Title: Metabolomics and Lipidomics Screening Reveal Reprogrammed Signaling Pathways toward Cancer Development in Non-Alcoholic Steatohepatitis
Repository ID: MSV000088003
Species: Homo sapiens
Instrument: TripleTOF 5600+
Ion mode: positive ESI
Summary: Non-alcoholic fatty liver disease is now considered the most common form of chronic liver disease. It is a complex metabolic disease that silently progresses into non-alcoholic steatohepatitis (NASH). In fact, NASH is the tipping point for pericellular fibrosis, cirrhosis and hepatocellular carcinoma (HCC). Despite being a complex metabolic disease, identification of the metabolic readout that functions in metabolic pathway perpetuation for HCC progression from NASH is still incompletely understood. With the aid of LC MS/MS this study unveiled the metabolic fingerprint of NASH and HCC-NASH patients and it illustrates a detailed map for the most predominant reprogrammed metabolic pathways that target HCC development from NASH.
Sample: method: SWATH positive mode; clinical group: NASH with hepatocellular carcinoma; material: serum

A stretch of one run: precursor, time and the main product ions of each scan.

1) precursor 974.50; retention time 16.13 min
- 343.074 (652)
- 532.281 (711)
- 533.289 (268)
- 647.180 (548)
- 649.187 (274)
- 910.945 (263)
- 950.604 (294)
- 951.292 (579)
- 951.529 (527)
- 951.660 (244)
- 952.316 (503)
- 953.305 (999)
- 954.301 (296)
- 954.500 (259)
- 955.468 (321)
- 956.477 (258)
- 958.491 (370)
- 959.362 (343)
- 959.514 (332)
- 959.886 (294)
- 961.344 (297)
- 965.552 (496)
- 966.525 (634)
- 967.510 (534)
- 968.286 (247)
- 969.576 (671)
- 970.510 (249)
- 970.595 (460)
- 971.387 (235)
- 971.483 (373)
- 972.269 (359)

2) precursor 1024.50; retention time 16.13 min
- 343.076 (534)
- 416.217 (539)
- 532.281 (999)
- 533.287 (348)
- 556.279 (288)
- 647.191 (408)
- 797.047 (264)
- 1001.036 (266)
- 1001.275 (477)
- 1001.577 (282)
- 1003.388 (371)
- 1004.059 (283)
- 1004.605 (297)
- 1005.645 (342)
- 1006.381 (416)
- 1006.915 (328)
- 1007.071 (297)
- 1007.687 (283)
- 1009.546 (387)
- 1009.596 (269)
- 1009.657 (535)
- 1010.601 (285)
- 1010.986 (268)
- 1011.525 (523)
- 1012.591 (447)
- 1013.537 (298)
- 1014.604 (568)
- 1014.991 (270)
- 1015.494 (375)
- 1019.505 (407)
- 1019.618 (270)
- 1020.642 (300)
- 1020.855 (270)
- 1021.332 (285)
- 1022.541 (602)

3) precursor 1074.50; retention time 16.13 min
- 343.077 (761)
- 416.218 (655)
- 532.284 (999)
- 702.345 (629)
- 1016.743 (377)
- 1051.038 (507)
- 1052.047 (384)
- 1052.459 (411)
- 1052.489 (508)
- 1053.598 (652)
- 1054.540 (578)
- 1055.281 (769)
- 1057.091 (433)
- 1057.591 (823)
- 1058.612 (507)
- 1058.839 (509)
- 1059.205 (433)
- 1059.393 (385)
- 1060.256 (481)
- 1060.421 (411)
- 1060.805 (385)
- 1061.516 (410)
- 1062.291 (389)
- 1062.369 (386)
- 1063.548 (386)
- 1064.506 (365)
- 1064.746 (678)
- 1065.561 (676)
- 1066.793 (579)
- 1067.469 (462)
- 1067.565 (367)
- 1070.781 (366)
- 1072.537 (536)
- 1072.672 (630)

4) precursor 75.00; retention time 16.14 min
- 51.022 (45)
- 53.002 (204)
- 53.038 (216)
- 55.053 (83)
- 56.048 (42)
- 57.054 (24)
- 58.032 (74)
- 59.049 (999)
- 60.054 (38)
- 60.080 (81)
- 61.027 (50)
- 61.044 (62)
- 63.999 (58)
- 65.039 (58)
- 69.043 (364)
- 70.040 (27)
- 70.064 (81)
- 72.042 (27)
- 72.083 (68)

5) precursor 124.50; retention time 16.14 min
- 55.018 (98)
- 55.052 (136)
- 58.064 (755)
- 59.049 (332)
- 59.071 (299)
- 65.038 (316)
- 67.052 (162)
- 69.069 (64)
- 70.068 (79)
- 72.081 (127)
- 73.065 (245)
- 74.065 (51)
- 77.038 (131)
- 79.052 (64)
- 80.025 (53)
- 80.051 (76)
- 81.064 (108)
- 83.047 (70)
- 91.053 (189)
- 92.052 (115)
- 93.034 (95)
- 93.058 (78)
- 100.074 (119)
- 103.048 (77)
- 106.064 (114)
- 107.070 (88)
- 108.076 (107)
- 109.011 (192)
- 111.076 (67)
- 114.088 (50)
- 115.050 (55)
- 115.073 (51)
- 118.085 (999)
- 119.089 (108)
- 121.029 (240)
- 122.093 (113)

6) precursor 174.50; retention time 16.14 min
- 55.055 (190)
- 57.071 (165)
- 59.049 (176)
- 67.054 (143)
- 73.064 (126)
- 77.038 (187)
- 84.962 (181)
- 91.055 (280)
- 93.062 (200)
- 102.093 (149)
- 105.070 (279)
- 107.050 (191)
- 107.088 (146)
- 115.061 (163)
- 117.062 (312)
- 133.065 (125)
- 133.101 (119)
- 134.059 (126)
- 135.045 (366)
- 135.099 (164)
- 141.960 (156)
- 142.080 (142)
- 149.022 (672)
- 149.119 (145)
- 150.025 (174)
- 152.064 (127)
- 153.124 (127)
- 156.083 (162)
- 157.085 (144)
- 158.153 (999)
- 161.110 (166)
- 163.038 (223)
- 163.122 (286)
- 164.143 (167)
- 171.150 (185)
- 172.099 (157)

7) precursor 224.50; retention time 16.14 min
- 55.054 (355)
- 57.069 (300)
- 67.053 (241)
- 69.070 (232)
- 73.064 (447)
- 77.037 (376)
- 79.054 (345)
- 81.069 (265)
- 91.052 (491)
- 93.069 (776)
- 95.085 (438)
- 105.070 (227)
- 109.099 (240)
- 121.026 (252)
- 121.064 (237)
- 129.068 (276)
- 135.114 (266)
- 137.129 (242)
- 145.100 (448)
- 149.023 (999)
- 155.068 (392)
- 159.064 (451)
- 165.053 (516)
- 169.092 (240)
- 175.148 (237)
- 177.058 (314)
- 178.115 (257)
- 193.160 (298)
- 205.158 (852)
- 207.166 (310)
- 211.159 (291)
- 214.251 (241)
- 217.105 (306)
- 218.114 (389)
- 219.170 (360)
- 220.181 (339)

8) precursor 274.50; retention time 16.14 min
- 57.069 (40)
- 67.052 (25)
- 79.053 (23)
- 81.069 (27)
- 95.082 (35)
- 106.085 (22)
- 109.097 (27)
- 113.093 (22)
- 119.081 (24)
- 121.026 (34)
- 121.099 (31)
- 123.116 (21)
- 133.101 (29)
- 135.117 (30)
- 149.022 (999)
- 149.131 (22)
- 150.026 (107)
- 151.110 (29)
- 161.131 (25)
- 167.142 (23)
- 201.045 (32)
- 205.086 (74)
- 209.114 (30)
- 221.120 (23)
- 243.208 (23)
- 251.171 (21)
- 255.178 (20)
- 256.298 (129)
- 257.301 (33)
- 258.274 (32)
- 261.219 (53)
- 270.284 (35)

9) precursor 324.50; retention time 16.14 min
- 69.071 (90)
- 81.070 (106)
- 95.086 (104)
- 121.101 (94)
- 133.097 (96)
- 135.117 (108)
- 141.053 (289)
- 167.033 (172)
- 169.049 (999)
- 170.050 (129)
- 187.060 (156)
- 212.238 (133)
- 241.107 (106)
- 243.121 (515)
- 261.221 (110)
- 277.215 (219)
- 279.232 (553)
- 280.233 (176)
- 293.209 (130)
- 295.221 (239)
- 297.242 (160)
- 299.187 (278)
- 302.306 (259)
- 303.215 (97)
- 305.218 (116)
- 307.250 (111)
- 309.196 (90)
- 312.325 (200)
- 313.221 (162)
- 313.326 (107)
- 314.343 (143)
- 317.115 (135)
- 317.201 (163)
- 318.298 (207)
- 320.294 (508)
- 321.296 (92)

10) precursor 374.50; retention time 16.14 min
- 119.051 (82)
- 129.056 (69)
- 133.066 (59)
- 135.111 (107)
- 149.025 (237)
- 157.101 (91)
- 193.104 (144)
- 248.203 (95)
- 257.074 (636)
- 258.078 (143)
- 266.998 (59)
- 279.232 (60)
- 297.245 (75)
- 333.283 (62)
- 351.193 (370)
- 352.198 (71)
- 353.141 (131)
- 353.211 (999)
- 354.213 (276)
- 355.073 (113)
- 355.151 (525)
- 355.217 (163)
- 356.076 (76)
- 356.157 (164)
- 358.282 (102)
- 359.161 (205)
- 360.162 (73)
- 363.243 (68)
- 365.271 (67)
- 367.247 (155)
- 369.184 (94)
- 370.300 (279)
- 371.106 (67)
- 371.217 (58)
- 371.287 (144)
- 372.312 (190)

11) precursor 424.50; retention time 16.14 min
- 112.894 (235)
- 119.050 (333)
- 119.085 (617)
- 135.080 (165)
- 147.074 (175)
- 185.116 (161)
- 221.087 (228)
- 259.164 (225)
- 267.121 (567)
- 279.233 (183)
- 343.074 (632)
- 375.292 (265)
- 387.182 (279)
- 388.259 (233)
- 405.289 (214)
- 407.281 (167)
- 408.291 (311)
- 409.165 (448)
- 409.230 (209)
- 409.337 (269)
- 410.170 (318)
- 411.249 (198)
- 411.358 (235)
- 414.329 (241)
- 415.119 (999)
- 415.212 (445)
- 416.127 (229)
- 416.206 (211)
- 417.126 (206)
- 417.218 (302)
- 419.223 (163)
- 420.243 (224)
- 421.236 (394)
- 422.260 (194)
- 422.291 (194)

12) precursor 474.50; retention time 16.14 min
- 86.095 (46)
- 104.105 (285)
- 105.109 (21)
- 124.999 (53)
- 127.074 (52)
- 184.072 (999)
- 185.075 (99)
- 221.084 (25)
- 258.110 (35)
- 311.256 (86)
- 341.015 (57)
- 342.019 (24)
- 343.070 (41)
- 417.238 (23)
- 429.088 (46)
- 445.121 (60)
- 446.121 (35)
- 451.243 (20)
- 452.276 (57)
- 453.168 (146)
- 454.171 (41)
- 454.302 (30)
- 455.171 (22)
- 455.287 (34)
- 457.256 (25)
- 457.326 (20)
- 459.177 (21)
- 461.228 (24)
- 464.281 (76)
- 465.283 (29)
- 468.302 (20)
- 469.261 (30)
- 470.347 (64)
- 471.347 (20)

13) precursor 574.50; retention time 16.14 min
- 133.086 (153)
- 239.151 (115)
- 279.232 (99)
- 283.175 (110)
- 284.191 (151)
- 343.073 (112)
- 464.285 (999)
- 465.286 (325)
- 482.293 (216)
- 494.321 (147)
- 497.211 (102)
- 499.320 (83)
- 500.305 (130)
- 517.335 (152)
- 528.175 (136)
- 535.385 (142)
- 542.198 (158)
- 551.302 (125)
- 552.410 (175)
- 553.129 (103)
- 555.285 (97)
- 555.368 (86)
- 556.284 (440)
- 557.282 (210)
- 557.360 (81)
- 558.292 (151)
- 560.199 (305)
- 561.206 (136)
- 563.204 (79)
- 563.322 (86)
- 566.291 (82)
- 567.278 (109)
- 568.401 (93)
- 569.279 (95)
- 570.433 (89)
- 572.399 (80)

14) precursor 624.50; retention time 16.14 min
- 221.084 (103)
- 281.051 (112)
- 327.104 (101)
- 343.076 (628)
- 345.074 (169)
- 355.071 (356)
- 356.075 (153)
- 484.127 (96)
- 520.254 (231)
- 532.286 (220)
- 538.261 (120)
- 584.143 (250)
- 601.333 (105)
- 603.355 (146)
- 605.350 (127)
- 606.362 (98)
- 608.396 (110)
- 610.183 (680)
- 611.184 (470)
- 612.182 (373)
- 613.189 (162)
- 613.331 (307)
- 614.341 (108)
- 614.455 (133)
- 615.331 (190)
- 615.444 (122)
- 616.170 (999)
- 616.434 (116)
- 617.172 (423)
- 617.367 (735)
- 617.460 (101)
- 618.168 (183)
- 618.364 (283)
- 619.169 (138)
- 619.374 (175)
- 620.351 (126)

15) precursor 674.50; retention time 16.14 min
- 131.069 (162)
- 133.086 (110)
- 323.260 (111)
- 337.234 (198)
- 341.018 (147)
- 343.076 (220)
- 353.213 (196)
- 355.150 (119)
- 371.228 (137)
- 429.091 (137)
- 532.279 (130)
- 543.231 (108)
- 619.174 (102)
- 643.396 (100)
- 651.352 (175)
- 655.317 (105)
- 657.315 (126)
- 657.365 (116)
- 659.314 (105)
- 660.192 (154)
- 660.456 (123)
- 661.248 (120)
- 661.395 (999)
- 662.402 (321)
- 663.395 (296)
- 664.161 (208)
- 664.410 (170)
- 665.320 (127)
- 665.443 (99)
- 667.465 (135)
- 671.458 (142)

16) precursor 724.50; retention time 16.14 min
- 184.075 (197)
- 343.072 (377)
- 399.149 (140)
- 415.121 (167)
- 425.134 (105)
- 513.128 (121)
- 647.192 (97)
- 701.261 (111)
- 701.398 (223)
- 702.440 (118)
- 703.357 (176)
- 703.567 (295)
- 704.384 (129)
- 704.477 (224)
- 704.572 (183)
- 705.131 (125)
- 705.330 (157)
- 705.417 (988)
- 706.423 (278)
- 707.406 (312)
- 707.523 (95)
- 708.379 (92)
- 708.443 (109)
- 709.416 (999)
- 710.420 (438)
- 711.435 (170)
- 712.354 (89)
- 713.328 (92)
- 716.359 (119)
- 717.220 (467)
- 718.220 (353)
- 719.239 (202)
- 722.428 (161)
- 724.502 (93)

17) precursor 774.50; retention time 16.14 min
- 323.260 (132)
- 343.073 (432)
- 344.075 (140)
- 409.174 (158)
- 437.186 (125)
- 453.168 (364)
- 516.306 (271)
- 517.307 (154)
- 532.280 (717)
- 533.284 (195)
- 750.436 (193)
- 751.456 (475)
- 752.395 (133)
- 752.459 (126)
- 753.526 (148)
- 757.352 (320)
- 757.586 (148)
- 758.234 (276)
- 759.386 (186)
- 760.220 (224)
- 760.253 (133)
- 761.208 (141)
- 762.424 (216)
- 762.514 (193)
- 763.085 (134)
- 763.368 (156)
- 765.375 (149)
- 768.519 (225)
- 769.428 (383)
- 769.537 (135)
- 770.457 (241)
- 770.570 (134)
- 772.537 (999)
- 774.511 (249)

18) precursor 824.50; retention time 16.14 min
- 133.088 (123)
- 343.076 (205)
- 377.177 (130)
- 415.121 (137)
- 425.140 (228)
- 453.160 (152)
- 473.204 (166)
- 516.307 (515)
- 517.312 (163)
- 532.281 (993)
- 533.280 (320)
- 534.293 (139)
- 802.425 (234)
- 802.815 (137)
- 804.466 (221)
- 806.571 (296)
- 807.496 (137)
- 809.489 (184)
- 811.370 (288)
- 812.537 (224)
- 813.480 (158)
- 814.559 (198)
- 815.421 (170)
- 816.434 (204)
- 816.570 (999)
- 817.396 (197)
- 817.575 (462)
- 818.587 (270)
- 819.401 (410)
- 820.420 (357)
- 821.544 (165)
- 821.666 (144)
- 822.496 (152)

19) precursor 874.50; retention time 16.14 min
- 343.075 (679)
- 516.314 (341)
- 532.285 (999)
- 533.291 (289)
- 577.525 (266)
- 579.538 (277)
- 601.522 (247)
- 647.189 (382)
- 849.601 (352)
- 851.252 (323)
- 851.458 (264)
- 853.491 (234)
- 854.531 (265)
- 856.042 (219)
- 856.554 (424)
- 857.396 (337)
- 857.503 (527)
- 858.474 (234)
- 859.498 (220)
- 860.549 (293)
- 860.609 (863)
- 861.421 (530)
- 861.601 (570)
- 862.603 (382)
- 863.405 (485)
- 864.421 (412)
- 864.623 (221)
- 865.494 (250)
- 866.480 (267)
- 869.389 (339)
- 869.591 (221)
- 871.964 (236)

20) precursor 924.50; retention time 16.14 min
- 343.081 (431)
- 516.315 (269)
- 517.323 (223)
- 532.279 (999)
- 533.281 (336)
- 617.151 (234)
- 647.176 (197)
- 888.432 (280)
- 900.995 (172)
- 901.285 (183)
- 901.437 (242)
- 902.562 (243)
- 903.463 (233)
- 903.590 (202)
- 904.605 (344)
- 905.650 (295)
- 907.283 (163)
- 907.445 (244)
- 908.221 (203)
- 910.506 (224)
- 911.490 (386)
- 912.518 (244)
- 913.417 (304)
- 914.493 (245)
- 915.472 (174)
- 916.607 (256)
- 917.345 (255)
- 917.700 (215)
- 918.322 (306)
- 919.262 (358)
- 920.313 (225)
- 920.451 (183)
- 921.572 (205)
- 922.445 (215)
- 922.513 (205)

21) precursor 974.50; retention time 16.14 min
- 343.074 (237)
- 516.303 (279)
- 532.277 (999)
- 533.279 (380)
- 551.260 (143)
- 647.190 (156)
- 929.875 (161)
- 951.323 (163)
- 952.302 (240)
- 952.479 (155)
- 953.299 (189)
- 953.536 (274)
- 954.938 (154)
- 956.957 (171)
- 958.050 (181)
- 958.443 (154)
- 959.538 (172)
- 959.820 (171)
- 961.501 (171)
- 962.368 (172)
- 963.497 (216)
- 964.513 (207)
- 965.534 (432)
- 966.539 (182)
- 968.344 (241)
- 968.474 (147)
- 968.558 (199)
- 969.571 (329)
- 969.756 (225)
- 970.423 (243)
- 970.584 (303)
- 971.571 (242)
- 971.855 (155)
- 972.103 (191)
- 972.539 (165)
- 972.591 (157)

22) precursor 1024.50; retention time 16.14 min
- 343.077 (558)
- 416.211 (254)
- 532.280 (999)
- 533.290 (377)
- 534.272 (228)
- 556.271 (282)
- 647.189 (251)
- 702.345 (273)
- 1001.218 (270)
- 1001.399 (270)
- 1002.541 (243)
- 1003.044 (421)
- 1003.600 (243)
- 1003.820 (378)
- 1004.875 (297)
- 1006.554 (612)
- 1008.497 (314)
- 1009.055 (408)
- 1009.384 (231)
- 1009.600 (861)
- 1012.495 (244)
- 1012.611 (232)
- 1013.609 (520)
- 1014.625 (300)
- 1015.885 (245)
- 1016.111 (247)
- 1016.412 (245)
- 1018.829 (272)
- 1019.464 (245)
- 1019.610 (329)
- 1019.866 (354)
- 1020.856 (260)
- 1021.320 (247)
- 1021.611 (398)
- 1022.525 (327)

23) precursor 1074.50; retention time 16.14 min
- 343.074 (534)
- 416.221 (278)
- 473.212 (248)
- 494.315 (371)
- 516.311 (321)
- 532.276 (999)
- 533.290 (350)
- 647.175 (371)
- 702.337 (291)
- 1026.900 (266)
- 1035.744 (267)
- 1041.151 (368)
- 1050.604 (269)
- 1050.893 (269)
- 1053.542 (288)
- 1054.491 (306)
- 1054.678 (303)
- 1055.596 (356)
- 1056.641 (304)
- 1057.634 (525)
- 1058.317 (442)
- 1059.453 (270)
- 1060.593 (256)
- 1061.609 (460)
- 1062.564 (271)
- 1062.636 (271)
- 1062.759 (238)
- 1064.509 (271)
- 1064.827 (307)
- 1065.041 (339)
- 1066.599 (289)
- 1066.808 (324)
- 1070.181 (306)
- 1070.940 (272)
- 1071.167 (342)
- 1071.468 (273)

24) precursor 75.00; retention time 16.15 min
- 50.014 (50)
- 51.022 (57)
- 52.028 (50)
- 53.001 (231)
- 53.037 (109)
- 55.024 (99)
- 55.055 (39)
- 58.026 (27)
- 59.048 (999)
- 60.056 (95)
- 60.079 (20)
- 61.027 (69)
- 61.034 (62)
- 65.041 (106)
- 66.043 (43)
- 69.043 (190)
- 70.060 (22)
- 72.078 (112)

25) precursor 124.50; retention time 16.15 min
- 53.040 (41)
- 55.052 (87)
- 57.032 (43)
- 57.050 (40)
- 58.065 (454)
- 59.048 (363)
- 59.071 (292)
- 60.048 (67)
- 65.039 (114)
- 67.048 (103)
- 69.067 (47)
- 70.064 (37)
- 72.079 (148)
- 73.064 (169)
- 77.039 (92)
- 80.053 (40)
- 81.068 (51)
- 83.087 (51)
- 84.044 (37)
- 84.083 (44)
- 91.052 (85)
- 92.052 (62)
- 93.061 (62)
- 103.052 (37)
- 106.065 (66)
- 108.049 (42)
- 108.081 (67)
- 109.011 (106)
- 109.071 (50)
- 114.092 (74)
- 115.065 (62)
- 117.090 (85)
- 118.086 (999)
- 119.085 (107)
- 121.030 (162)
- 121.086 (98)

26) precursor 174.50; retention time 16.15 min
- 65.038 (141)
- 73.064 (160)
- 79.056 (107)
- 81.072 (113)
- 84.961 (104)
- 93.070 (129)
- 103.055 (106)
- 105.070 (192)
- 106.069 (137)
- 107.050 (194)
- 112.895 (164)
- 117.072 (108)
- 121.092 (100)
- 123.117 (120)
- 128.058 (108)
- 131.073 (109)
- 133.066 (168)
- 135.043 (257)
- 135.096 (164)
- 143.076 (118)
- 149.024 (493)
- 152.144 (190)
- 153.099 (123)
- 156.079 (259)
- 157.083 (104)
- 158.101 (111)
- 158.154 (999)
- 160.088 (115)
- 161.096 (127)
- 162.116 (148)
- 163.040 (255)
- 165.093 (113)
- 170.093 (147)
- 171.093 (120)
- 171.147 (119)
- 172.110 (120)

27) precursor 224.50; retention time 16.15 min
- 55.053 (196)
- 57.069 (240)
- 67.053 (286)
- 69.069 (202)
- 77.037 (260)
- 79.054 (258)
- 81.069 (233)
- 91.054 (373)
- 93.068 (194)
- 95.084 (220)
- 119.084 (200)
- 128.062 (194)
- 133.100 (286)
- 141.002 (224)
- 143.084 (268)
- 149.021 (867)
- 150.027 (246)
- 155.075 (294)
- 158.029 (216)
- 159.069 (284)
- 165.058 (312)
- 173.087 (194)
- 177.056 (229)
- 177.130 (228)
- 195.138 (444)
- 200.137 (208)
- 203.063 (194)
- 203.135 (278)
- 205.158 (999)
- 207.175 (255)
- 214.256 (200)
- 217.131 (245)
- 218.114 (243)
- 219.177 (263)
- 220.180 (369)
- 222.112 (265)

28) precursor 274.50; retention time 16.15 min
- 57.069 (32)
- 67.055 (34)
- 81.070 (25)
- 119.086 (21)
- 121.028 (41)
- 133.101 (35)
- 135.116 (27)
- 149.023 (999)
- 149.097 (24)
- 150.026 (105)
- 161.133 (22)
- 173.134 (22)
- 201.045 (27)
- 205.087 (71)
- 243.212 (25)
- 251.171 (21)
- 256.300 (112)
- 257.305 (26)
- 261.222 (75)
- 265.180 (21)
- 266.155 (23)
- 270.281 (21)

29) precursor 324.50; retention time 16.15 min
- 59.050 (99)
- 98.983 (96)
- 121.099 (90)
- 125.023 (132)
- 133.096 (105)
- 135.117 (135)
- 141.053 (340)
- 167.034 (352)
- 169.049 (999)
- 187.061 (108)
- 191.181 (114)
- 199.166 (106)
- 241.108 (157)
- 243.123 (535)
- 251.192 (91)
- 255.205 (100)
- 277.220 (116)
- 279.233 (575)
- 280.237 (111)
- 293.212 (135)
- 295.224 (183)
- 297.244 (349)
- 299.187 (254)
- 302.307 (241)
- 307.244 (128)
- 309.171 (91)
- 311.211 (170)
- 312.326 (213)
- 313.241 (130)
- 313.326 (117)
- 314.339 (177)
- 316.179 (96)
- 317.202 (196)
- 318.302 (103)
- 320.295 (322)
- 321.289 (107)

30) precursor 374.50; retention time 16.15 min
- 59.059 (79)
- 115.055 (80)
- 119.051 (84)
- 129.057 (86)
- 133.064 (107)
- 135.106 (83)
- 149.022 (356)
- 157.099 (116)
- 175.107 (78)
- 193.100 (202)
- 201.050 (121)
- 257.072 (978)
- 258.075 (138)
- 277.217 (75)
- 305.205 (102)
- 351.190 (371)
- 353.136 (265)
- 353.209 (999)
- 354.211 (251)
- 355.071 (98)
- 355.151 (495)
- 355.212 (90)
- 356.154 (166)
- 358.294 (98)
- 359.155 (210)
- 360.149 (96)
- 363.310 (85)
- 365.172 (72)
- 365.284 (115)
- 367.188 (126)
- 367.245 (94)
- 368.188 (75)
- 369.191 (166)
- 370.294 (307)
- 371.285 (304)
- 372.310 (127)

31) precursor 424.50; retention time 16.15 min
- 112.895 (377)
- 119.050 (356)
- 119.083 (810)
- 149.022 (205)
- 185.119 (257)
- 261.172 (232)
- 267.123 (429)
- 279.231 (205)
- 284.253 (283)
- 295.211 (211)
- 343.071 (753)
- 345.079 (281)
- 377.165 (382)
- 387.179 (258)
- 388.178 (218)
- 389.257 (275)
- 395.273 (211)
- 399.257 (245)
- 401.279 (229)
- 404.284 (245)
- 405.259 (329)
- 407.314 (248)
- 408.286 (605)
- 409.168 (697)
- 409.300 (414)
- 409.342 (249)
- 411.210 (357)
- 413.223 (250)
- 413.271 (258)
- 414.317 (585)
- 415.122 (999)
- 415.219 (393)
- 416.122 (377)
- 417.118 (267)
- 417.248 (233)

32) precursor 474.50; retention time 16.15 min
- 86.095 (45)
- 104.105 (255)
- 125.000 (62)
- 127.073 (39)
- 166.062 (25)
- 184.072 (999)
- 185.075 (108)
- 258.106 (41)
- 277.214 (21)
- 311.257 (101)
- 341.017 (47)
- 343.070 (40)
- 417.243 (32)
- 429.084 (46)
- 430.085 (22)
- 445.116 (52)
- 446.122 (33)
- 452.281 (54)
- 453.165 (111)
- 454.169 (30)
- 459.277 (26)
- 461.237 (21)
- 463.247 (23)
- 464.276 (41)
- 465.289 (30)
- 467.302 (22)
- 470.340 (43)

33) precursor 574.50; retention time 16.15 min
- 133.087 (130)
- 239.149 (143)
- 283.179 (130)
- 284.190 (207)
- 339.267 (95)
- 343.072 (136)
- 464.286 (999)
- 465.288 (328)
- 466.286 (122)
- 482.294 (203)
- 483.301 (131)
- 494.327 (239)
- 495.330 (117)
- 499.319 (139)
- 500.306 (152)
- 517.333 (101)
- 528.165 (121)
- 535.377 (157)
- 536.385 (97)
- 545.331 (124)
- 552.412 (132)
- 553.127 (96)
- 553.325 (160)
- 554.272 (108)
- 555.136 (116)
- 555.268 (118)
- 556.286 (410)
- 557.293 (196)
- 560.200 (335)
- 561.209 (203)
- 562.197 (100)
- 567.282 (103)
- 568.407 (101)
- 569.311 (112)
- 569.421 (117)
- 571.292 (118)

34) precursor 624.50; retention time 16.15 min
- 133.085 (133)
- 221.083 (197)
- 281.048 (175)
- 327.205 (167)
- 337.236 (139)
- 343.074 (733)
- 345.075 (141)
- 355.072 (617)
- 356.070 (213)
- 357.074 (202)
- 399.326 (163)
- 484.122 (164)
- 520.248 (254)
- 532.284 (267)
- 589.357 (131)
- 601.347 (273)
- 602.339 (172)
- 603.311 (151)
- 606.349 (172)
- 610.190 (999)
- 611.189 (697)
- 611.322 (183)
- 612.182 (368)
- 613.195 (184)
- 613.324 (226)
- 614.185 (191)
- 615.447 (168)
- 616.170 (826)
- 616.422 (177)
- 617.168 (206)
- 617.366 (730)
- 618.214 (135)
- 618.376 (323)
- 619.177 (170)
- 619.379 (252)
- 620.379 (337)

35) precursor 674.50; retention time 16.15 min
- 131.068 (214)
- 189.110 (101)
- 329.147 (140)
- 337.235 (225)
- 343.069 (442)
- 353.209 (160)
- 355.069 (115)
- 371.222 (143)
- 427.356 (106)
- 429.085 (165)
- 465.301 (110)
- 532.271 (194)
- 576.213 (181)
- 649.450 (116)
- 651.296 (138)
- 653.368 (127)
- 655.333 (106)
- 656.354 (102)
- 657.332 (142)
- 658.318 (113)
- 659.284 (171)
- 661.254 (257)
- 661.387 (999)
- 662.261 (128)
- 662.389 (513)
- 663.396 (198)
- 667.334 (117)
- 667.463 (136)
- 668.395 (117)
- 669.322 (103)
- 669.466 (129)
- 671.453 (170)
- 672.462 (99)

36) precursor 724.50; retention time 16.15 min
- 184.072 (203)
- 343.072 (219)
- 399.158 (132)
- 415.116 (94)
- 513.121 (89)
- 532.284 (102)
- 647.175 (86)
- 701.260 (98)
- 701.382 (166)
- 702.406 (89)
- 703.565 (222)
- 704.376 (126)
- 704.475 (123)
- 704.576 (120)
- 705.148 (92)
- 705.315 (105)
- 705.413 (777)
- 706.425 (290)
- 707.414 (158)
- 708.440 (167)
- 709.413 (999)
- 710.418 (403)
- 711.414 (164)
- 712.165 (92)
- 713.337 (120)
- 714.368 (90)
- 716.512 (140)
- 717.220 (481)
- 717.365 (121)
- 718.212 (140)
- 719.240 (193)
- 719.353 (90)
- 721.108 (146)
- 722.425 (134)

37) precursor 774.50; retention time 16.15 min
- 343.071 (415)
- 399.139 (177)
- 415.119 (278)
- 453.165 (249)
- 457.243 (183)
- 473.215 (158)
- 483.356 (171)
- 516.309 (335)
- 532.279 (999)
- 533.281 (388)
- 647.167 (183)
- 750.454 (305)
- 751.449 (526)
- 752.458 (152)
- 753.451 (221)
- 755.339 (213)
- 756.468 (167)
- 756.556 (214)
- 757.486 (167)
- 758.209 (298)
- 758.384 (153)
- 759.231 (253)
- 760.222 (215)
- 761.228 (198)
- 762.543 (329)
- 764.372 (177)
- 764.426 (153)
- 766.457 (154)
- 768.498 (215)
- 769.337 (316)
- 769.427 (417)
- 770.423 (169)
- 772.549 (813)

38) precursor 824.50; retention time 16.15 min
- 343.076 (194)
- 516.309 (312)
- 517.316 (99)
- 532.278 (999)
- 533.284 (307)
- 801.291 (87)
- 802.311 (87)
- 802.419 (134)
- 803.395 (126)
- 805.430 (134)
- 806.558 (277)
- 808.186 (80)
- 808.477 (80)
- 809.396 (116)
- 810.386 (120)
- 811.390 (127)
- 812.544 (95)
- 813.441 (106)
- 813.538 (157)
- 814.508 (102)
- 815.355 (80)
- 815.415 (92)
- 816.422 (91)
- 816.572 (344)
- 817.407 (88)
- 817.567 (216)
- 818.562 (121)
- 819.393 (209)
- 820.418 (334)
- 821.376 (118)
- 821.437 (96)
- 822.436 (161)

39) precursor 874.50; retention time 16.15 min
- 343.075 (336)
- 516.306 (460)
- 517.302 (175)
- 532.279 (999)
- 533.285 (305)
- 534.290 (257)
- 577.509 (335)
- 850.425 (181)
- 850.781 (254)
- 852.748 (234)
- 853.401 (182)
- 853.793 (203)
- 855.462 (263)
- 855.601 (182)
- 856.572 (489)
- 857.618 (183)
- 858.341 (233)
- 858.589 (182)
- 859.367 (235)
- 860.610 (981)
- 861.427 (337)
- 861.613 (469)
- 862.407 (315)
- 862.613 (203)
- 864.344 (204)
- 864.443 (264)
- 865.411 (256)
- 865.570 (348)
- 868.967 (256)
- 870.506 (359)
- 870.984 (215)
- 871.433 (205)

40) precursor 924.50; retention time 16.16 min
- 343.075 (477)
- 516.310 (330)
- 517.308 (202)
- 532.281 (999)
- 533.284 (274)
- 616.168 (245)
- 631.216 (257)
- 901.515 (276)
- 902.440 (307)
- 904.615 (783)
- 905.369 (237)
- 905.612 (475)
- 906.008 (268)
- 906.540 (258)
- 906.636 (217)
- 906.809 (317)
- 907.491 (337)
- 908.435 (248)
- 909.431 (219)
- 909.595 (377)
- 910.325 (309)
- 912.563 (220)
- 913.346 (278)
- 913.539 (200)
- 914.385 (309)
- 914.905 (429)
- 915.534 (457)
- 917.330 (290)
- 917.839 (260)
- 919.314 (190)
- 919.467 (361)
- 920.471 (190)
- 921.286 (279)
- 921.508 (640)
- 922.154 (219)
- 922.497 (500)
